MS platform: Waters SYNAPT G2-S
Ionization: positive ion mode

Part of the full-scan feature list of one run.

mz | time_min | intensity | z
509.075 | 7.84 | 1.3e3 | -
195.575 | 7.88 | 2.2e3 | -
192.109 | 7.88 | 2.2e3 | -
450.155 | 7.88 | 1.5e3 | -
490.176 | 7.88 | 1.2e3 | -
209.115 | 7.91 | 1.1e3 | -
349.198 | 7.95 | 2.2e3 | -
316.929 | 7.95 | 1.7e3 | -
97.969 | 7.95 | 1.2e3 | -
526.293 | 7.95 | 9.9e2 | -
143.040 | 7.98 | 1.7e3 | -
102.013 | 7.98 | 1.6e3 | -
281.170 | 7.98 | 1.1e3 | -
453.190 | 7.98 | 1.0e3 | -
295.189 | 7.98 | 7.5e2 | -
154.990 | 8.02 | 1.9e3 | -
403.138 | 8.02 | 1.8e3 | -
112.956 | 8.02 | 1.5e3 | -
309.205 | 8.02 | 1.5e3 | -
88.968 | 8.02 | 1.4e3 | -
146.980 | 8.02 | 1.4e3 | -
125.963 | 8.02 | 1.2e3 | -
440.151 | 8.02 | 9.7e2 | -
385.346 | 8.02 | 8.4e2 | -
140.951 | 8.02 | 7.6e2 | -
171.099 | 8.02 | 7.1e2 | -
106.992 | 8.02 | 6.3e2 | -
172.170 | 8.05 | 2.8e3 | -
217.104 | 8.05 | 2.5e3 | -
158.003 | 8.05 | 2.2e3 | -
208.943 | 8.05 | 1.4e3 | -
369.197 | 8.05 | 1.4e3 | -
432.167 | 8.05 | 1.4e3 | -
129.978 | 8.05 | 7.0e2 | -
321.204 | 8.05 | 6.7e2 | -
141.959 | 8.08 | 2.7e3 | -
213.889 | 8.08 | 1.4e3 | -
236.939 | 8.08 | 9.4e2 | -
275.162 | 8.08 | 8.4e2 | -
190.933 | 8.08 | 7.8e2 | -
145.035 | 8.13 | 2.3e3 | -
111.968 | 8.13 | 1.2e3 | -
393.222 | 8.13 | 1.1e3 | -
461.216 | 8.13 | 9.3e2 | -
97.008 | 8.13 | 8.7e2 | -
173.079 | 8.13 | 8.5e2 | -
419.239 | 8.13 | 8.5e2 | -
657.236 | 8.13 | 8.4e2 | -
171.993 | 8.13 | 7.2e2 | -
317.048 | 8.13 | 7.2e2 | -
171.138 | 8.16 | 1.6e3 | -
89.940 | 8.16 | 1.3e3 | -
319.189 | 8.16 | 1.2e3 | -
142.967 | 8.16 | 1.0e3 | -
283.168 | 8.16 | 1.0e3 | -
316.199 | 8.16 | 9.7e2 | -
433.186 | 8.16 | 8.4e2 | -
281.099 | 8.16 | 8.3e2 | -
337.200 | 8.16 | 7.8e2 | -
325.216 | 8.16 | 6.6e2 | -
301.217 | 8.20 | 2.6e3 | -
377.226 | 8.20 | 2.1e3 | -
96.961 | 8.20 | 1.9e3 | -
155.975 | 8.20 | 1.4e3 | -
137.964 | 8.20 | 1.2e3 | -
159.969 | 8.20 | 1.2e3 | -
305.247 | 8.20 | 6.9e2 | -
341.229 | 8.23 | 2.8e3 | 1
130.008 | 8.23 | 1.5e3 | -
452.159 | 8.23 | 1.4e3 | -
430.143 | 8.23 | 1.4e3 | -
420.310 | 8.23 | 9.1e2 | -
401.218 | 8.23 | 7.8e2 | -
705.381 | 8.23 | 7.0e2 | -
363.250 | 8.23 | 5.4e2 | -
122.019 | 8.27 | 2.7e3 | -
434.137 | 8.27 | 2.3e3 | -
126.957 | 8.27 | 1.4e3 | -
140.992 | 8.27 | 1.4e3 | -
277.178 | 8.27 | 1.3e3 | -
435.140 | 8.27 | 1.2e3 | -
442.292 | 8.27 | 1.2e3 | -
295.117 | 8.27 | 1.1e3 | -
269.173 | 8.27 | 9.7e2 | -
323.183 | 8.27 | 9.3e2 | -
125.003 | 8.27 | 6.8e2 | -
179.106 | 8.30 | 1.4e3 | -
337.222 | 8.30 | 1.1e3 | -
247.168 | 8.30 | 1.0e3 | -
339.192 | 8.30 | 1.0e3 | -
371.182 | 8.30 | 8.5e2 | -
402.299 | 8.30 | 7.3e2 | -
411.191 | 8.30 | 6.5e2 | -
502.278 | 8.34 | 2.5e3 | 1
488.299 | 8.34 | 2.2e3 | 1
349.236 | 8.34 | 1.6e3 | -
352.193 | 8.34 | 1.4e3 | -
158.096 | 8.34 | 1.1e3 | -
137.987 | 8.34 | 1.0e3 | -
351.254 | 8.34 | 1.0e3 | -
422.143 | 8.34 | 9.3e2 | -
514.314 | 8.34 | 9.2e2 | -
367.335 | 8.34 | 7.8e2 | -
150.112 | 8.34 | 6.4e2 | -
353.191 | 8.37 | 1.4e3 | -
321.206 | 8.37 | 1.2e3 | -
421.218 | 8.37 | 1.2e3 | -
158.961 | 8.37 | 1.0e3 | -
271.262 | 8.37 | 7.5e2 | -
283.263 | 8.37 | 6.6e2 | -
215.125 | 8.40 | 2.8e3 | -
369.156 | 8.40 | 2.2e3 | -
331.189 | 8.40 | 1.7e3 | -
272.294 | 8.40 | 1.3e3 | -
345.204 | 8.40 | 1.1e3 | -
367.156 | 8.40 | 9.5e2 | -
303.192 | 8.40 | 9.4e2 | -
426.139 | 8.40 | 9.2e2 | -
405.201 | 8.44 | 1.6e3 | -
425.132 | 8.44 | 1.5e3 | -
383.213 | 8.44 | 1.5e3 | -
351.185 | 8.44 | 1.4e3 | -
346.136 | 8.44 | 1.2e3 | -
195.138 | 8.44 | 1.1e3 | -
241.195 | 8.44 | 1.0e3 | -
199.180 | 8.44 | 8.1e2 | -
263.162 | 8.48 | 8.8e2 | -
560.328 | 8.52 | 2.8e3 | -
439.144 | 8.52 | 2.6e3 | -
259.205 | 8.52 | 1.5e3 | -
313.178 | 8.52 | 1.2e3 | -
568.319 | 8.52 | 1.2e3 | -
135.970 | 8.52 | 1.1e3 | -
523.785 | 8.55 | 2.8e3 | -
153.127 | 8.55 | 1.6e3 | -
182.962 | 8.55 | 1.2e3 | -
369.182 | 8.55 | 1.0e3 | -
366.150 | 8.55 | 9.8e2 | -
407.130 | 8.55 | 8.5e2 | -
451.192 | 8.55 | 8.1e2 | -
683.970 | 8.59 | 2.6e3 | -
463.264 | 8.59 | 2.4e3 | -
441.223 | 8.59 | 2.4e3 | -
733.396 | 8.59 | 1.8e3 | -
392.157 | 8.59 | 1.7e3 | -
435.139 | 8.59 | 1.7e3 | -
336.175 | 8.59 | 1.1e3 | -
312.362 | 8.59 | 8.9e2 | -
400.341 | 8.62 | 2.4e3 | -
171.149 | 8.62 | 2.2e3 | -
686.950 | 8.62 | 1.2e3 | -
121.966 | 8.62 | 1.2e3 | -
483.181 | 8.62 | 7.1e2 | -
203.143 | 8.66 | 2.1e3 | -
375.190 | 8.66 | 1.9e3 | -
668.422 | 8.66 | 1.8e3 | -
681.994 | 8.66 | 1.5e3 | -
405.134 | 8.66 | 1.3e3 | -
112.967 | 8.66 | 1.3e3 | -
411.144 | 8.66 | 1.2e3 | -
664.466 | 8.66 | 1.1e3 | -
403.247 | 8.66 | 1.1e3 | -
194.117 | 8.66 | 1.1e3 | -
433.181 | 8.66 | 1.1e3 | -
297.184 | 8.66 | 9.3e2 | -
416.373 | 8.66 | 9.0e2 | -
261.184 | 8.69 | 2.6e3 | -
186.185 | 8.69 | 2.1e3 | -
439.148 | 8.69 | 1.7e3 | -
297.241 | 8.69 | 1.5e3 | -
316.199 | 8.69 | 1.1e3 | -
352.250 | 8.69 | 9.6e2 | -
299.117 | 8.69 | 9.5e2 | -
357.146 | 8.69 | 9.1e2 | -
84.960 | 8.69 | 9.0e2 | -
325.234 | 8.69 | 9.0e2 | -
245.190 | 8.69 | 8.8e2 | -
684.472 | 8.72 | 2.3e3 | -
237.146 | 8.72 | 1.9e3 | -
355.187 | 8.72 | 1.5e3 | -
393.162 | 8.72 | 1.1e3 | -
158.096 | 8.72 | 1.1e3 | -
245.152 | 8.72 | 8.8e2 | -
686.446 | 8.76 | 1.7e3 | -
327.252 | 8.76 | 1.1e3 | -
144.982 | 8.80 | 2.7e3 | -
339.250 | 8.80 | 2.2e3 | -
453.150 | 8.80 | 2.1e3 | -
681.491 | 8.80 | 1.9e3 | -
140.993 | 8.80 | 1.7e3 | -
441.295 | 8.80 | 1.6e3 | -
265.216 | 8.80 | 1.3e3 | -
189.164 | 8.80 | 1.2e3 | -
261.130 | 8.80 | 1.1e3 | -
526.023 | 8.80 | 9.1e2 | -
171.978 | 8.80 | 7.6e2 | -
659.981 | 8.84 | 2.8e3 | -
494.324 | 8.84 | 2.4e3 | -
311.221 | 8.84 | 1.9e3 | -
651.467 | 8.84 | 1.7e3 | -
307.188 | 8.84 | 1.6e3 | -
511.349 | 8.84 | 1.5e3 | -
311.126 | 8.84 | 1.2e3 | -
199.169 | 8.84 | 1.2e3 | -
312.325 | 8.87 | 2.6e3 | -
275.162 | 8.87 | 2.1e3 | -
283.263 | 8.87 | 1.7e3 | -
367.141 | 8.87 | 1.7e3 | -
323.221 | 8.87 | 1.1e3 | -
416.779 | 8.91 | 2.6e3 | -
768.946 | 8.91 | 1.6e3 | -
755.532 | 8.91 | 1.4e3 | -
655.382 | 8.91 | 1.4e3 | -
513.337 | 8.91 | 1.4e3 | -
673.423 | 8.91 | 1.3e3 | -
743.981 | 8.91 | 9.6e2 | -
133.975 | 8.94 | 2.7e3 | -
765.968 | 8.94 | 2.7e3 | 2
257.151 | 8.94 | 2.5e3 | -
291.194 | 8.94 | 2.4e3 | -
735.993 | 8.94 | 2.3e3 | -
787.982 | 8.94 | 2.0e3 | -
790.460 | 8.94 | 1.9e3 | 2
798.445 | 8.94 | 1.8e3 | -
285.297 | 8.94 | 1.8e3 | -
590.320 | 8.94 | 1.8e3 | -
435.213 | 8.94 | 1.7e3 | -
642.454 | 8.94 | 1.6e3 | 2
665.438 | 8.94 | 1.5e3 | -
680.397 | 8.98 | 2.7e3 | -
307.226 | 8.98 | 2.3e3 | -
733.520 | 8.98 | 2.1e3 | 2
655.902 | 8.98 | 2.1e3 | -
658.380 | 8.98 | 2.0e3 | 2
809.992 | 8.98 | 1.8e3 | 2
758.004 | 8.98 | 1.7e3 | 2
631.403 | 8.98 | 1.4e3 | -
459.176 | 8.98 | 1.3e3 | -
820.459 | 8.98 | 1.2e3 | -
714.481 | 9.01 | 2.4e3 | 2
423.167 | 9.01 | 2.2e3 | -
710.392 | 9.01 | 2.2e3 | -
219.210 | 9.01 | 2.2e3 | -
406.171 | 9.01 | 2.1e3 | -
367.246 | 9.01 | 2.0e3 | -
732.405 | 9.01 | 2.0e3 | 2
746.462 | 9.01 | 1.9e3 | 2
566.321 | 9.01 | 1.8e3 | -
763.491 | 9.01 | 1.6e3 | -
634.391 | 9.01 | 1.6e3 | -
738.472 | 9.01 | 1.6e3 | -
441.299 | 9.01 | 1.5e3 | -
251.200 | 9.01 | 1.5e3 | -
201.127 | 9.01 | 1.4e3 | -
229.195 | 9.01 | 1.4e3 | -
729.930 | 9.01 | 1.3e3 | -
697.453 | 9.01 | 1.3e3 | -
253.195 | 9.01 | 1.3e3 | -
741.478 | 9.01 | 1.3e3 | -
100.957 | 9.04 | 2.7e3 | -
724.448 | 9.04 | 2.6e3 | 2
699.929 | 9.04 | 2.6e3 | -
702.407 | 9.04 | 2.6e3 | 2
736.495 | 9.04 | 2.5e3 | -
631.429 | 9.04 | 2.1e3 | 2
688.378 | 9.04 | 2.0e3 | -
754.417 | 9.04 | 1.9e3 | -
666.367 | 9.04 | 1.8e3 | -
650.965 | 9.04 | 1.7e3 | -
716.446 | 9.04 | 1.6e3 | -
502.292 | 9.04 | 1.4e3 | -
471.171 | 9.04 | 1.1e3 | -
411.209 | 9.04 | 1.0e3 | -
317.178 | 9.08 | 2.8e3 | -
746.432 | 9.08 | 2.6e3 | 2
335.191 | 9.08 | 2.3e3 | -
359.198 | 9.08 | 2.2e3 | -
339.192 | 9.08 | 2.0e3 | -
716.458 | 9.08 | 1.9e3 | -
205.158 | 9.08 | 1.9e3 | -
733.514 | 9.08 | 1.8e3 | -
219.138 | 9.08 | 1.7e3 | -
620.942 | 9.08 | 1.5e3 | -
143.981 | 9.08 | 1.4e3 | -
328.234 | 9.08 | 1.4e3 | -
329.208 | 9.08 | 1.3e3 | -
191.143 | 9.11 | 2.6e3 | -
629.454 | 9.11 | 2.3e3 | -
702.934 | 9.11 | 2.1e3 | -
145.101 | 9.11 | 1.9e3 | -
131.085 | 9.11 | 1.9e3 | -
221.117 | 9.11 | 1.8e3 | -
263.200 | 9.11 | 1.7e3 | -
165.127 | 9.11 | 1.5e3 | -
374.154 | 9.11 | 1.4e3 | -
237.185 | 9.16 | 2.8e3 | -
181.122 | 9.16 | 2.8e3 | -
648.937 | 9.16 | 2.5e3 | -
699.955 | 9.16 | 2.5e3 | 2
447.198 | 9.16 | 2.2e3 | -
569.288 | 9.16 | 2.1e3 | -
465.208 | 9.16 | 1.4e3 | -
107.086 | 9.16 | 1.4e3 | -
639.420 | 9.19 | 2.1e3 | -
287.199 | 9.19 | 2.0e3 | -
464.349 | 9.19 | 1.8e3 | -
750.556 | 9.26 | 2.5e3 | -
672.929 | 9.26 | 2.3e3 | -
338.341 | 9.26 | 2.1e3 | -
373.175 | 9.26 | 2.1e3 | -
182.190 | 9.26 | 1.9e3 | -
417.282 | 9.26 | 1.5e3 | -
609.418 | 9.30 | 2.6e3 | -
621.413 | 9.30 | 2.5e3 | -
626.928 | 9.30 | 2.3e3 | -
501.175 | 9.30 | 2.2e3 | -
477.186 | 9.30 | 1.9e3 | -
453.155 | 9.30 | 1.9e3 | -
462.173 | 9.30 | 1.8e3 | -
658.965 | 9.30 | 1.4e3 | -
677.943 | 9.33 | 2.6e3 | 2
637.393 | 9.33 | 2.3e3 | -
617.407 | 9.33 | 2.3e3 | -
628.436 | 9.33 | 2.2e3 | -
393.177 | 9.33 | 2.0e3 | -
669.421 | 9.36 | 2.6e3 | -
472.338 | 9.36 | 2.6e3 | -
649.415 | 9.36 | 2.3e3 | -
231.211 | 9.36 | 2.2e3 | -
163.148 | 9.36 | 2.2e3 | -
577.387 | 9.36 | 2.1e3 | -
606.427 | 9.36 | 2.0e3 | -
339.162 | 9.36 | 1.9e3 | -
275.236 | 9.40 | 2.8e3 | -
587.405 | 9.40 | 2.8e3 | 2
357.182 | 9.40 | 2.5e3 | -
403.244 | 9.40 | 2.3e3 | -
184.002 | 9.40 | 2.1e3 | -
286.224 | 9.40 | 2.0e3 | -
633.916 | 9.43 | 2.5e3 | 2
483.180 | 9.43 | 1.8e3 | -
450.275 | 9.43 | 1.7e3 | -
786.516 | 9.48 | 2.7e3 | -
468.169 | 9.48 | 2.6e3 | -
576.916 | 9.48 | 2.3e3 | -
108.518 | 9.48 | 2.0e3 | -
267.210 | 9.48 | 1.8e3 | -
1124.820 | 9.51 | 2.8e3 | -
611.902 | 9.51 | 2.7e3 | -
967.689 | 9.51 | 2.2e3 | -
124.964 | 9.55 | 2.3e3 | -
385.178 | 9.55 | 1.7e3 | -
395.219 | 9.58 | 1.7e3 | -
480.189 | 9.62 | 2.3e3 | -
990.612 | 9.62 | 2.1e3 | -
469.166 | 9.62 | 1.9e3 | -
548.897 | 9.62 | 1.7e3 | -
548.337 | 9.65 | 2.8e3 | -
557.412 | 9.65 | 2.8e3 | -
532.889 | 9.65 | 2.8e3 | -
233.226 | 9.65 | 2.7e3 | -
540.533 | 9.65 | 1.8e3 | -
535.398 | 9.68 | 2.3e3 | -
336.325 | 9.68 | 1.9e3 | -
563.356 | 9.72 | 2.6e3 | -
173.132 | 9.75 | 2.8e3 | -
384.234 | 9.79 | 2.5e3 | -
